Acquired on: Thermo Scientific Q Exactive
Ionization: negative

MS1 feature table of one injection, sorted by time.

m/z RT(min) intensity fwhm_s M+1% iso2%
267.233 3.44 1.6e5 21 - -
276.932 3.44 9.4e4 46 - -
442.333 3.44 8.1e4 12 30 -
130.019 3.44 4.9e4 23 - -
447.135 3.45 6.1e4 11 - -
225.140 3.45 4.5e4 19 - -
259.921 3.45 3.4e4 45 - -
95.025 3.46 3.9e5 25 - -
116.929 3.46 2.4e5 57 - -
145.042 3.46 6.4e4 18 - -
200.047 3.46 6.3e4 36 - -
72.009 3.46 5.4e4 105 - -
222.991 3.47 3.5e4 42 - -
279.233 3.48 2.7e5 44 21 -
268.236 3.48 3.7e4 21 - -
257.240 3.49 1.8e5 5 - -
130.059 3.49 1.6e5 31 - -
336.899 3.49 9.4e4 43 - -
158.084 3.49 7.7e4 9 - -
129.103 3.49 3.3e4 21 - -
156.046 3.50 1.5e5 24 - -
74.024 3.50 5.5e4 9 - -
87.003 3.50 4.1e4 8 - -
269.249 3.51 3.7e5 42 19 -
164.035 3.51 3.4e5 13 - -
282.252 3.51 2.3e5 45 - -
425.364 3.51 4.2e4 11 - -
94.005 3.52 1.9e5 140 - -
143.991 3.52 1.8e5 5 - -
414.302 3.52 1.5e5 12 - -
92.051 3.52 1.4e5 11 - -
144.101 3.52 1.4e5 6 - -
146.061 3.52 1.4e5 19 - -
169.077 3.52 1.2e5 27 - -
315.254 3.52 8.4e4 14 - -
94.951 3.52 6.2e4 5 - -
130.019 3.52 3.7e4 5 - -
351.221 3.52 3.5e4 23 - -
117.004 3.54 3.4e4 12 - -
255.363 3.55 1.6e5 9 - -
